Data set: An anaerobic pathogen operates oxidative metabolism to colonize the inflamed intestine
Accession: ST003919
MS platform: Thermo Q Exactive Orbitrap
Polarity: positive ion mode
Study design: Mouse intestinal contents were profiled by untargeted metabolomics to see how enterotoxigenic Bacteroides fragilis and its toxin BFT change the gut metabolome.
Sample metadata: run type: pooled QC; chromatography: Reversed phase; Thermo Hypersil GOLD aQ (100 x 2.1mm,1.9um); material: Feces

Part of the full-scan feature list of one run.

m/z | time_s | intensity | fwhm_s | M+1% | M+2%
215.088 | 57 | 1.5e6 | 3 | 12 | 12
174.160 | 57 | 8.1e5 | 5 | - | -
238.155 | 57 | 1.3e6 | 2 | - | -
234.181 | 57 | 8.9e5 | 6 | - | -
189.171 | 57 | 8.3e5 | 5 | - | -
318.937 | 58 | 1.3e6 | 2 | - | -
161.129 | 58 | 1.3e6 | 5 | - | -
237.070 | 58 | 1.0e6 | 2 | - | -
177.996 | 58 | 9.1e5 | 2 | - | -
204.957 | 58 | 3.9e6 | 2 | 13 | 15
220.935 | 58 | 1.4e6 | 2 | - | -
288.922 | 58 | 9.6e5 | 2 | - | -
152.947 | 58 | 8.6e5 | 3 | - | -
272.944 | 58 | 3.7e6 | 2 | 12 | 15
288.918 | 58 | 1.7e6 | 2 | 14 | 23
356.905 | 58 | 1.0e6 | 2 | - | -
340.932 | 58 | 2.0e6 | 2 | 12 | 16
408.919 | 58 | 1.6e6 | 2 | 17 | 14
424.893 | 58 | 1.4e6 | 2 | 12 | 20
476.907 | 58 | 1.2e6 | 2 | 20 | -
492.881 | 58 | 9.0e5 | 2 | - | -
544.894 | 58 | 7.8e5 | 2 | - | -
164.921 | 59 | 1.2e6 | 2 | - | -
395.039 | 59 | 1.1e6 | 2 | - | -
169.095 | 59 | 6.1e6 | 2 | - | -
191.077 | 59 | 4.8e6 | 3 | 7 | -
327.051 | 59 | 1.9e6 | 3 | 10 | -
180.894 | 59 | 8.9e5 | 2 | - | -
82.027 | 59 | 9.4e5 | 5 | - | -
275.038 | 59 | 8.7e5 | 3 | - | -
207.051 | 60 | 2.3e6 | 3 | - | -
259.064 | 60 | 1.7e6 | 3 | - | -
566.889 | 60 | 1.6e6 | 2 | - | -
650.850 | 60 | 1.5e6 | 2 | - | -
343.025 | 60 | 1.5e6 | 3 | - | -
666.824 | 60 | 1.3e6 | 2 | - | -
718.837 | 60 | 1.1e6 | 2 | - | -
734.811 | 60 | 1.0e6 | 2 | - | -
185.069 | 60 | 1.0e6 | 3 | - | -
634.876 | 60 | 9.7e5 | 2 | - | -
702.863 | 60 | 8.0e5 | 2 | - | -
258.899 | 60 | 8.0e6 | 3 | 4 | -
378.900 | 60 | 7.0e6 | 3 | 6 | 8
310.913 | 60 | 6.5e6 | 3 | 5 | 8
446.888 | 60 | 5.7e6 | 3 | 9 | 7
362.926 | 60 | 5.6e6 | 3 | - | -
294.939 | 60 | 4.9e6 | 3 | 6 | -
106.951 | 60 | 4.8e6 | 3 | - | -
430.914 | 60 | 4.4e6 | 3 | 7 | -
514.875 | 60 | 3.3e6 | 3 | 10 | 8
498.901 | 60 | 2.6e6 | 3 | 9 | -
190.912 | 60 | 2.3e6 | 3 | - | -
530.849 | 60 | 2.2e6 | 3 | - | -
582.863 | 60 | 2.1e6 | 2 | - | -
598.837 | 60 | 1.9e6 | 2 | - | -
274.873 | 60 | 1.7e6 | 3 | - | -
287.070 | 60 | 8.9e5 | 3 | - | -
546.823 | 60 | 8.7e5 | 2 | - | -
342.861 | 60 | 8.0e5 | 3 | - | -
122.924 | 60 | 6.0e6 | 3 | - | -
197.101 | 60 | 5.8e6 | 4 | 8 | -
189.160 | 60 | 5.1e6 | 3 | 11 | -
394.874 | 60 | 3.9e6 | 3 | 6 | 13
219.083 | 60 | 3.7e6 | 3 | 8 | -
326.887 | 60 | 3.6e6 | 3 | 6 | 15
462.862 | 60 | 3.3e6 | 3 | 8 | 19
478.836 | 60 | 1.3e6 | 2 | - | -
410.848 | 60 | 1.1e6 | 3 | - | -
235.057 | 60 | 2.1e6 | 3 | 10 | 8
124.923 | 60 | 8.8e5 | 3 | - | -
156.150 | 61 | 3.4e6 | 2 | 10 | -
213.075 | 61 | 3.2e6 | 3 | 7 | 8
216.923 | 61 | 3.1e6 | 2 | - | -
368.871 | 61 | 1.7e6 | 2 | - | -
436.859 | 61 | 1.5e6 | 2 | - | -
234.894 | 61 | 1.4e6 | 2 | - | -
218.043 | 61 | 1.4e6 | 3 | - | -
260.898 | 61 | 1.2e6 | 3 | - | -
300.884 | 61 | 1.2e6 | 2 | - | -
260.197 | 61 | 1.1e6 | 2 | - | -
352.897 | 61 | 1.1e6 | 2 | - | -
452.833 | 61 | 9.4e5 | 2 | - | -
504.846 | 61 | 9.0e5 | 2 | - | -
420.885 | 61 | 8.2e5 | 2 | - | -
268.163 | 61 | 8.0e5 | 3 | - | -
232.897 | 61 | 4.1e6 | 2 | - | -
266.160 | 61 | 2.5e6 | 2 | 8 | -
80.948 | 61 | 2.1e6 | 2 | - | -
288.228 | 61 | 2.0e6 | 2 | 15 | -
112.896 | 61 | 2.0e6 | 2 | - | -
248.871 | 61 | 1.7e6 | 2 | - | -
96.922 | 61 | 1.7e6 | 2 | - | -
170.604 | 61 | 1.5e6 | 1 | - | -
384.845 | 61 | 1.1e6 | 2 | - | -
199.991 | 61 | 8.6e5 | 2 | - | -
162.617 | 61 | 8.3e6 | 1 | 19 | -
265.112 | 61 | 7.5e6 | 2 | 12 | 5
120.102 | 61 | 4.0e6 | 2 | - | -
370.231 | 61 | 2.4e6 | 1 | 19 | 9
357.249 | 61 | 2.4e6 | 1 | 18 | -
243.170 | 61 | 9.6e5 | 2 | - | -
150.014 | 61 | 8.5e5 | 3 | - | -
324.226 | 61 | 7.8e5 | 1 | - | -
287.244 | 61 | 3.4e6 | 2 | 19 | -
126.022 | 61 | 2.8e6 | 1 | - | -
134.019 | 61 | 2.1e6 | 2 | - | -
185.960 | 61 | 1.5e6 | 2 | - | -
281.994 | 61 | 9.8e5 | 2 | - | -
149.993 | 61 | 9.5e5 | 2 | - | -
297.967 | 61 | 9.4e5 | 1 | - | -
193.983 | 61 | 8.9e5 | 3 | - | -
164.029 | 61 | 8.9e5 | 2 | - | -
207.207 | 62 | 2.5e6 | 1 | - | -
207.998 | 62 | 2.5e6 | 2 | - | -
169.986 | 62 | 2.4e6 | 2 | - | -
214.006 | 62 | 2.2e6 | 2 | - | -
178.009 | 62 | 2.1e6 | 3 | - | -
229.980 | 62 | 1.8e6 | 2 | - | -
233.042 | 62 | 1.2e6 | 1 | - | -
433.093 | 62 | 1.1e6 | 2 | - | -
271.040 | 62 | 8.3e5 | 2 | - | -
543.132 | 62 | 6.9e6 | 2 | 18 | -
243.183 | 62 | 6.3e6 | 1 | - | -
192.024 | 62 | 5.1e6 | 2 | - | -
395.095 | 62 | 4.1e6 | 2 | 16 | -
705.185 | 62 | 3.3e6 | 3 | 22 | -
455.116 | 62 | 3.2e6 | 2 | 18 | -
245.180 | 62 | 2.1e6 | 1 | - | -
105.104 | 62 | 1.9e6 | 2 | - | -
221.042 | 62 | 1.8e6 | 1 | - | -
249.037 | 62 | 8.1e5 | 1 | - | -
246.181 | 62 | 8.1e6 | 3 | 15 | -
379.121 | 62 | 6.5e6 | 2 | 17 | -
217.068 | 62 | 6.0e6 | 2 | 7 | -
205.068 | 62 | 5.6e6 | 1 | - | -
147.113 | 62 | 5.3e6 | 2 | - | -
136.048 | 62 | 4.6e6 | 1 | - | -
198.085 | 62 | 3.2e6 | 1 | - | -
214.059 | 62 | 3.2e6 | 1 | - | -
152.022 | 62 | 2.9e6 | 1 | - | -
186.016 | 62 | 2.8e6 | 1 | - | -
179.128 | 62 | 2.6e6 | 3 | 32 | -
169.058 | 62 | 2.4e6 | 1 | - | -
399.144 | 62 | 2.1e6 | 1 | - | -
144.618 | 62 | 2.0e6 | 2 | - | -
233.063 | 62 | 1.9e6 | 2 | - | -
156.027 | 62 | 1.8e6 | 2 | - | -
155.043 | 62 | 1.8e6 | 1 | - | -
213.048 | 62 | 1.6e6 | 1 | - | -
185.032 | 62 | 1.4e6 | 1 | - | -
123.594 | 62 | 1.2e6 | 2 | - | -
188.035 | 62 | 1.1e6 | 1 | - | -
541.174 | 62 | 1.1e6 | 2 | - | -
271.092 | 62 | 1.0e6 | 2 | - | -
284.122 | 62 | 9.9e5 | 4 | - | -
328.186 | 62 | 9.8e5 | 2 | - | -
293.084 | 62 | 9.5e5 | 2 | - | -
152.124 | 62 | 9.5e5 | 2 | - | -
224.113 | 62 | 9.2e5 | 4 | - | -
373.244 | 62 | 9.2e5 | 2 | - | -
137.071 | 62 | 9.1e5 | 2 | - | -
263.074 | 62 | 8.7e5 | 1 | - | -
152.032 | 62 | 8.3e5 | 2 | - | -
142.048 | 62 | 8.1e5 | 1 | - | -
319.161 | 62 | 8.3e6 | 2 | 16 | -
102.055 | 62 | 6.5e6 | 1 | - | -
439.142 | 62 | 5.6e6 | 2 | 20 | -
262.140 | 62 | 5.3e6 | 2 | 12 | -
290.146 | 62 | 5.0e6 | 2 | 15 | -
274.187 | 62 | 3.7e6 | 2 | - | -
244.166 | 62 | 3.5e6 | 2 | - | -
329.218 | 62 | 3.1e6 | 2 | 20 | -
221.186 | 62 | 2.4e6 | 2 | - | -
353.218 | 62 | 1.9e6 | 2 | - | -
289.150 | 62 | 1.9e6 | 2 | - | -
304.161 | 62 | 1.8e6 | 2 | - | -
187.126 | 62 | 1.6e6 | 2 | - | -
338.220 | 62 | 1.6e6 | 2 | - | -
309.165 | 62 | 1.6e6 | 2 | - | -
219.048 | 62 | 1.4e6 | 2 | - | -
74.060 | 62 | 1.4e6 | 3 | - | -
145.097 | 62 | 1.2e6 | 2 | - | -
133.060 | 62 | 1.1e6 | 2 | - | -
225.123 | 62 | 1.1e6 | 2 | - | -
76.076 | 62 | 1.0e6 | 2 | - | -
273.119 | 62 | 1.0e6 | 2 | - | -
284.085 | 62 | 9.8e5 | 2 | - | -
243.145 | 62 | 9.0e5 | 3 | - | -
137.597 | 62 | 8.5e5 | 2 | - | -
504.180 | 62 | 8.4e5 | 1 | - | -
270.070 | 62 | 8.2e5 | 2 | - | -
245.074 | 62 | 7.9e5 | 1 | - | -
203.150 | 63 | 8.8e6 | 2 | 10 | -
172.119 | 63 | 3.2e6 | 2 | - | -
276.155 | 63 | 2.7e6 | 2 | - | -
76.039 | 63 | 2.6e6 | 2 | - | -
204.098 | 63 | 2.0e6 | 3 | - | -
259.140 | 63 | 1.9e6 | 2 | - | -
405.173 | 63 | 1.6e6 | 2 | - | -
377.166 | 63 | 1.5e6 | 3 | - | -
317.145 | 63 | 1.4e6 | 2 | - | -
194.650 | 63 | 1.3e6 | 2 | - | -
253.129 | 63 | 1.3e6 | 2 | - | -
234.108 | 63 | 1.3e6 | 3 | - | -
333.177 | 63 | 1.1e6 | 2 | - | -
358.208 | 63 | 9.4e5 | 2 | - | -
303.166 | 63 | 9.2e5 | 3 | - | -
244.140 | 63 | 9.1e5 | 2 | - | -
271.104 | 63 | 9.0e5 | 2 | - | -
86.060 | 63 | 8.5e5 | 2 | - | -
358.197 | 63 | 7.9e5 | 2 | - | -
159.076 | 63 | 5.4e6 | 2 | - | -
106.050 | 63 | 3.5e6 | 2 | - | -
177.087 | 63 | 3.2e6 | 3 | - | -
133.061 | 63 | 2.5e6 | 2 | - | -
88.040 | 63 | 1.9e6 | 3 | - | -
180.087 | 63 | 1.6e6 | 4 | - | -
207.098 | 63 | 1.4e6 | 2 | - | -
432.171 | 63 | 1.3e6 | 3 | - | -
374.240 | 63 | 9.5e5 | 2 | - | -
277.139 | 63 | 9.2e5 | 3 | - | -
261.119 | 63 | 8.3e5 | 3 | - | -
166.053 | 63 | 8.3e6 | 2 | 9 | -
126.022 | 63 | 8.2e6 | 3 | - | -
115.063 | 63 | 4.7e6 | 2 | - | -
814.282 | 63 | 3.4e6 | 2 | 29 | -
248.088 | 63 | 3.4e6 | 3 | - | -
176.139 | 63 | 3.2e6 | 2 | - | -
304.150 | 63 | 2.6e6 | 3 | - | -
272.172 | 63 | 2.2e6 | 3 | - | -
301.150 | 63 | 2.1e6 | 6 | - | -
278.153 | 63 | 2.1e6 | 2 | - | -
173.056 | 63 | 1.8e6 | 3 | - | -
188.067 | 63 | 1.2e6 | 2 | - | -
188.116 | 63 | 1.1e6 | 4 | - | -
325.160 | 63 | 1.1e6 | 3 | - | -
179.116 | 63 | 1.1e6 | 2 | - | -
594.224 | 63 | 1.0e6 | 2 | - | -
167.110 | 63 | 9.7e5 | 2 | - | -
181.108 | 63 | 9.4e5 | 7 | - | -
295.113 | 63 | 8.8e5 | 2 | - | -
504.192 | 63 | 4.7e6 | 2 | 20 | -
221.077 | 63 | 3.8e6 | 3 | - | -
357.224 | 63 | 3.8e6 | 2 | - | -
287.135 | 63 | 3.7e6 | 2 | 14 | -
266.123 | 63 | 3.0e6 | 3 | - | -
264.119 | 63 | 2.8e6 | 3 | - | -
317.218 | 63 | 2.5e6 | 2 | - | -
248.124 | 63 | 2.1e6 | 3 | - | -
221.113 | 63 | 1.9e6 | 2 | - | -
254.113 | 63 | 1.7e6 | 2 | - | -
333.213 | 63 | 1.7e6 | 2 | - | -
157.061 | 63 | 1.7e6 | 3 | - | -
360.224 | 63 | 1.6e6 | 2 | - | -
564.213 | 63 | 1.5e6 | 2 | - | -
376.146 | 63 | 1.5e6 | 4 | - | -
638.213 | 63 | 1.5e6 | 2 | - | -
252.108 | 63 | 1.4e6 | 3 | - | -
476.161 | 63 | 1.4e6 | 3 | - | -
258.110 | 63 | 1.4e6 | 2 | - | -
328.106 | 63 | 1.4e6 | 3 | - | -
138.055 | 63 | 1.3e6 | 2 | - | -
164.092 | 63 | 1.3e6 | 3 | - | -
462.181 | 63 | 1.3e6 | 2 | - | -
189.087 | 63 | 1.3e6 | 5 | - | -
339.140 | 63 | 1.1e6 | 3 | - | -
482.198 | 63 | 1.1e6 | 3 | - | -
505.176 | 63 | 1.1e6 | 3 | - | -
391.182 | 63 | 1.0e6 | 3 | - | -
361.183 | 63 | 1.0e6 | 3 | - | -
163.060 | 63 | 9.9e5 | 4 | - | -
456.182 | 63 | 8.7e5 | 2 | - | -
407.177 | 63 | 7.9e5 | 2 | - | -
231.145 | 64 | 4.8e6 | 2 | - | -
684.255 | 64 | 4.4e6 | 4 | 30 | -
319.125 | 64 | 3.2e6 | 5 | 16 | -
310.113 | 64 | 3.2e6 | 4 | - | -
369.150 | 64 | 3.0e6 | 3 | 20 | -
218.114 | 64 | 2.6e6 | 3 | - | -
335.064 | 64 | 2.5e6 | 3 | - | -
220.082 | 64 | 2.0e6 | 4 | - | -
159.113 | 64 | 2.0e6 | 2 | - | -
347.229 | 64 | 2.0e6 | 2 | - | -
325.113 | 64 | 1.9e6 | 4 | - | -
494.209 | 64 | 1.5e6 | 2 | - | -
174.118 | 64 | 1.5e6 | 2 | - | -
192.087 | 64 | 1.4e6 | 3 | - | -
434.187 | 64 | 1.4e6 | 3 | - | -
129.066 | 64 | 1.2e6 | 3 | - | -
208.653 | 64 | 1.1e6 | 4 | - | -
281.080 | 64 | 9.7e5 | 4 | - | -
457.166 | 64 | 9.5e5 | 2 | - | -
390.162 | 64 | 9.3e5 | 5 | - | -
278.098 | 64 | 9.3e5 | 3 | - | -
261.108 | 64 | 9.3e5 | 3 | - | -
445.240 | 64 | 9.0e5 | 3 | - | -
223.092 | 64 | 8.8e5 | 2 | - | -
460.166 | 64 | 8.7e5 | 3 | - | -
94.065 | 64 | 8.4e5 | 3 | - | -
260.053 | 64 | 8.3e5 | 4 | - | -
402.161 | 64 | 8.1e5 | 4 | - | -
695.235 | 64 | 8.1e5 | 2 | - | -
282.118 | 64 | 7.9e5 | 3 | - | -
462.219 | 64 | 7.9e5 | 4 | - | -
127.050 | 64 | 7.9e5 | 2 | - | -
235.092 | 64 | 7.5e6 | 4 | - | -
175.071 | 64 | 6.1e6 | 3 | - | -
88.076 | 64 | 4.7e6 | 2 | - | -
249.072 | 64 | 3.7e6 | 3 | - | -
198.097 | 64 | 3.6e6 | 3 | - | -
202.071 | 64 | 3.4e6 | 3 | - | -
374.166 | 64 | 2.7e6 | 4 | - | -
245.136 | 64 | 1.8e6 | 2 | - | -
244.129 | 64 | 1.8e6 | 3 | - | -
212.113 | 64 | 1.8e6 | 3 | - | -
303.202 | 64 | 1.5e6 | 2 | - | -
214.130 | 64 | 1.5e6 | 2 | - | -
306.093 | 64 | 1.4e6 | 4 | - | -
218.125 | 64 | 1.2e6 | 2 | - | -
363.114 | 64 | 1.1e6 | 3 | - | -
252.144 | 64 | 1.1e6 | 3 | - | -
183.086 | 64 | 9.6e5 | 4 | - | -
113.071 | 64 | 9.4e5 | 3 | - | -
331.117 | 64 | 9.2e5 | 2 | - | -
246.108 | 64 | 5.5e6 | 4 | 11 | -
162.076 | 64 | 4.0e6 | 3 | - | -
184.064 | 64 | 3.6e6 | 3 | - | -
205.118 | 64 | 2.5e6 | 4 | - | -
173.042 | 64 | 2.4e6 | 4 | - | -
133.074 | 64 | 1.8e6 | 2 | - | -
195.086 | 64 | 1.6e6 | 3 | - | -
329.157 | 64 | 1.4e6 | 3 | - | -
85.029 | 64 | 1.4e6 | 4 | - | -
172.072 | 64 | 1.3e6 | 3 | - | -
190.119 | 64 | 1.0e6 | 3 | - | -
203.610 | 64 | 8.1e5 | 3 | - | -
269.113 | 65 | 6.7e6 | 3 | 11 | -
191.103 | 65 | 5.1e6 | 3 | 11 | -
249.156 | 65 | 2.2e6 | 2 | - | -
186.076 | 65 | 2.1e6 | 4 | - | -
523.206 | 65 | 2.1e6 | 3 | - | -
351.176 | 65 | 1.7e6 | 3 | - | -
97.029 | 65 | 1.4e6 | 4 | - | -
127.039 | 65 | 1.2e6 | 4 | - | -
145.108 | 65 | 1.0e6 | 2 | - | -
159.051 | 65 | 9.9e5 | 2 | - | -
145.050 | 65 | 9.1e5 | 4 | - | -
70.065 | 65 | 4.1e6 | 3 | - | -
171.076 | 65 | 4.0e6 | 3 | - | -
143.082 | 65 | 2.7e6 | 3 | - | -
123.055 | 65 | 2.5e6 | 3 | - | -
249.108 | 65 | 2.1e6 | 6 | - | -
330.140 | 65 | 2.0e6 | 3 | - | -
245.113 | 65 | 1.6e6 | 7 | - | -
335.156 | 65 | 1.4e6 | 3 | - | -
375.224 | 65 | 1.4e6 | 2 | - | -
310.176 | 65 | 1.4e6 | 2 | - | -
323.145 | 65 | 9.9e5 | 3 | - | -
343.123 | 65 | 9.4e5 | 4 | - | -
373.172 | 65 | 8.1e5 | 8 | - | -
286.053 | 65 | 8.0e5 | 3 | - | -
382.182 | 65 | 7.8e5 | 1 | - | -
767.256 | 65 | 7.8e5 | 3 | - | -
112.050 | 65 | 6.9e6 | 1 | - | -
222.097 | 65 | 5.5e6 | 3 | 12 | -
219.098 | 65 | 4.1e6 | 4 | - | -
160.097 | 65 | 4.1e6 | 4 | - | -
377.130 | 65 | 3.1e6 | 6 | 21 | -
320.145 | 65 | 2.7e6 | 4 | - | -
313.114 | 65 | 1.9e6 | 3 | - | -
337.160 | 65 | 1.8e6 | 2 | - | -
359.156 | 65 | 1.8e6 | 4 | - | -
174.113 | 65 | 1.7e6 | 4 | - | -
406.157 | 65 | 1.0e6 | 5 | - | -
306.159 | 65 | 9.6e5 | 2 | - | -
144.066 | 65 | 9.0e5 | 3 | - | -
322.143 | 65 | 8.8e5 | 3 | - | -
238.092 | 65 | 8.6e5 | 5 | - | -
369.213 | 65 | 8.5e5 | 4 | - | -
239.139 | 65 | 8.4e5 | 2 | - | -
238.038 | 65 | 4.1e6 | 5 | - | -
198.087 | 65 | 2.5e6 | 3 | - | -
357.152 | 65 | 1.8e6 | 2 | - | -
508.225 | 65 | 1.5e6 | 3 | - | -
318.129 | 65 | 1.3e6 | 5 | - | -
448.167 | 65 | 1.1e6 | 7 | - | -
200.139 | 65 | 1.0e6 | 3 | - | -
191.049 | 65 | 9.9e5 | 3 | - | -
206.152 | 65 | 9.2e5 | 3 | - | -
238.155 | 65 | 9.0e5 | 3 | - | -
211.071 | 65 | 8.2e5 | 4 | - | -
140.071 | 66 | 5.3e6 | 2 | 9 | -
292.114 | 66 | 5.2e6 | 4 | - | -
134.118 | 66 | 5.1e6 | 3 | - | -
350.119 | 66 | 4.6e6 | 5 | - | -
138.055 | 66 | 3.6e6 | 4 | - | -
190.144 | 66 | 1.8e6 | 2 | - | -
258.145 | 66 | 1.7e6 | 3 | - | -
260.124 | 66 | 1.4e6 | 7 | - | -
173.092 | 66 | 1.4e6 | 3 | - | -
